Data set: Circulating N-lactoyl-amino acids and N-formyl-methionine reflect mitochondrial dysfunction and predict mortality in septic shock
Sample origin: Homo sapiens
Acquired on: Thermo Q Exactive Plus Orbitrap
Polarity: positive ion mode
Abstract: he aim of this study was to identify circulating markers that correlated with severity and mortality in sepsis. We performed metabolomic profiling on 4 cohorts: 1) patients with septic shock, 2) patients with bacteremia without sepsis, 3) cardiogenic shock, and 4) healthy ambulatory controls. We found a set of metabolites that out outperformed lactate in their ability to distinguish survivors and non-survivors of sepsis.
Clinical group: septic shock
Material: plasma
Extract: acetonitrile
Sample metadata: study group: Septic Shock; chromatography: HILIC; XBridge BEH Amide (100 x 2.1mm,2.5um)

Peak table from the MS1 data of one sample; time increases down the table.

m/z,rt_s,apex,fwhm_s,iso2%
86.060,402,8.0e5,5,-
166.026,402,6.6e5,7,-
77.800,402,3.6e5,6,-
369.000,402,2.9e5,14,-
429.012,402,2.7e5,8,-
73.524,402,2.0e5,7,-
134.045,402,1.9e5,12,-
75.945,402,1.8e5,9,-
70.065,402,1.3e5,7,-
73.273,403,9.0e5,8,-
665.074,403,8.1e5,6,-
627.128,403,4.2e5,7,-
294.115,403,3.5e5,8,-
146.044,403,2.8e5,8,-
74.060,403,2.6e5,62,-
73.399,403,1.9e5,6,-
236.089,403,1.9e5,12,-
176.055,403,1.8e5,8,-
73.563,403,1.8e5,5,-
101.047,403,1.7e5,6,-
88.037,403,1.7e5,5,-
72.044,403,1.2e5,18,-
85.040,403,8.4e4,484,-
287.055,404,8.7e5,8,-
661.583,404,7.5e5,5,-
175.031,404,5.8e5,6,-
507.055,404,5.7e5,5,-
331.547,404,5.6e5,6,-
328.081,404,5.6e5,6,-
339.035,404,4.4e5,6,-
376.063,404,4.3e5,6,-
826.099,404,4.1e5,5,-
390.082,404,3.7e5,6,-
82.759,404,3.6e5,7,-
310.070,404,3.2e5,6,-
676.047,404,2.9e5,7,-
313.143,404,2.8e5,18,-
113.071,404,1.8e5,24,-
203.103,404,1.5e5,12,-
125.986,404,1.4e5,8,-
293.261,405,6.4e5,6,-
307.114,405,4.4e5,7,-
975.152,405,1.7e5,12,-
507.556,405,1.6e5,6,-
85.076,405,1.5e5,13,-
83.060,406,4.6e5,16,-
84.044,406,4.1e5,9,-
140.002,406,1.3e5,8,-
97.076,406,9.8e4,16,-
181.028,406,8.7e4,6,-
349.017,408,4.3e5,24,-
683.064,408,3.6e5,12,-
143.118,408,8.5e4,3,-
80.049,409,4.2e5,76,-
315.104,409,4.2e5,8,-
318.088,409,3.3e5,15,-
393.057,409,3.2e5,7,-
315.050,409,2.5e5,6,-
99.055,409,2.2e5,80,-
203.139,409,1.9e5,15,-
309.093,409,1.9e5,5,-
124.036,409,1.6e5,13,-
351.013,409,1.4e5,16,-
346.020,409,1.3e5,17,-
256.300,409,1.1e5,220,-
344.014,409,7.7e4,20,-
92.037,409,7.4e4,8,-
104.107,409,6.8e4,34,-
315.095,410,6.5e5,6,-
667.099,410,2.1e5,11,-
629.152,410,1.6e5,10,-
148.060,410,1.2e5,34,-
705.046,410,1.2e5,8,-
782.567,410,7.1e4,10,-
192.050,410,6.2e4,10,-
429.022,410,5.9e4,8,-
118.068,410,5.2e4,5,-
407.213,411,2.6e5,7,-
363.224,411,7.0e4,6,-
731.729,411,6.2e4,7,-
84.044,412,5.1e5,85,-
241.070,412,4.6e5,18,-
473.149,412,3.4e5,6,-
451.203,412,2.5e5,7,-
403.084,412,2.0e5,7,-
451.167,412,1.9e5,6,-
73.076,412,1.0e5,68,-
229.118,412,8.9e4,12,-
409.103,412,6.4e4,6,-
309.129,412,5.8e4,8,-
263.170,412,5.7e4,7,-
727.028,412,5.5e4,10,-
118.050,412,5.2e4,10,-
174.087,412,4.5e4,22,-
146.118,412,4.5e4,72,-
981.171,412,4.1e4,7,-
260.160,412,4.1e4,10,-
277.102,412,3.9e4,16,-
214.032,412,3.8e4,71,-
337.061,414,8.8e5,19,-
177.087,414,7.1e5,29,-
375.008,414,5.6e5,17,-
257.074,414,4.5e5,10,-
329.201,414,3.6e5,6,-
351.212,414,3.0e5,6,-
157.061,414,1.8e5,43,-
282.057,414,1.6e5,7,-
347.016,414,1.5e5,20,-
176.103,414,1.2e5,18,-
689.081,414,1.0e5,12,-
390.982,414,9.2e4,14,-
145.097,414,9.1e4,12,-
145.061,414,8.6e4,10,-
318.129,414,8.1e4,17,-
119.090,414,7.6e4,463,-
481.132,414,6.9e4,18,-
227.064,414,6.7e4,7,-
198.037,414,6.4e4,11,-
153.158,414,6.3e4,24,-
370.999,414,6.0e4,36,-
425.065,414,5.8e4,6,-
215.016,414,5.2e4,6,-
273.049,414,4.9e4,6,-
204.098,414,4.3e4,19,-
435.029,414,4.2e4,15,-
192.106,414,3.8e4,25,-
673.115,414,3.8e4,12,-
733.045,414,3.7e4,10,-
197.053,414,3.4e4,6,-
263.124,414,3.3e4,17,-
780.552,414,3.2e4,15,-
271.090,414,3.1e4,5,-
160.080,414,3.1e4,6,-
132.077,415,5.0e5,31,-
359.043,415,4.1e5,32,-
317.056,415,3.3e5,293,-
419.177,415,1.9e5,8,-
396.990,415,1.7e5,16,-
135.096,415,1.7e5,32,-
211.069,415,1.1e5,13,-
457.010,415,8.5e4,14,-
651.134,415,8.1e4,12,-
293.182,415,7.4e4,6,-
357.233,415,7.3e4,6,-
100.039,415,7.2e4,86,-
711.063,415,6.3e4,11,-
450.158,415,5.9e4,5,-
351.188,415,4.2e4,5,-
437.187,415,4.1e4,7,-
81.053,415,3.0e4,76,-
114.091,416,5.4e5,70,-
342.188,416,5.1e5,7,-
217.129,416,1.5e5,7,-
173.140,416,1.1e5,6,-
441.145,416,1.1e5,6,-
70.065,416,8.3e4,7,-
129.102,416,7.9e4,14,-
283.160,416,5.4e4,10,-
415.148,416,5.4e4,6,-
146.980,416,5.2e4,90,-
194.102,416,4.3e4,71,-
84.291,416,3.8e4,5,-
108.056,416,3.7e4,96,-
147.022,416,3.4e4,23,-
146.092,416,2.9e4,31,-
325.113,416,2.9e4,6,-
300.167,417,1.8e5,10,-
277.139,417,1.7e5,11,-
350.229,417,8.8e4,7,-
522.202,417,8.7e4,7,-
359.153,417,6.0e4,6,-
111.075,417,5.1e4,27,-
85.028,417,4.2e4,16,-
494.967,417,3.4e4,57,-
213.160,417,3.0e4,48,-
317.132,418,4.9e5,7,-
333.106,418,1.9e5,8,-
367.991,418,1.8e5,74,-
323.152,418,1.4e5,9,-
527.158,418,1.3e5,9,-
211.105,418,8.1e4,9,-
146.081,418,7.0e4,71,-
175.108,418,6.7e4,16,-
478.992,418,6.1e4,15,-
339.113,418,5.9e4,11,-
339.126,418,5.6e4,8,-
152.071,418,5.2e4,88,-
246.133,418,5.1e4,8,-
412.964,418,5.0e4,17,-
232.140,418,4.9e4,5,-
172.172,418,4.9e4,30,-
501.198,418,4.5e4,37,-
261.077,418,3.5e4,36,-
316.068,418,3.5e4,13,-
213.112,418,3.4e4,9,-
157.097,418,3.0e4,17,-
347.121,420,6.7e5,10,8
353.141,420,2.3e5,10,-
381.025,420,1.8e5,39,-
430.161,420,7.8e4,66,-
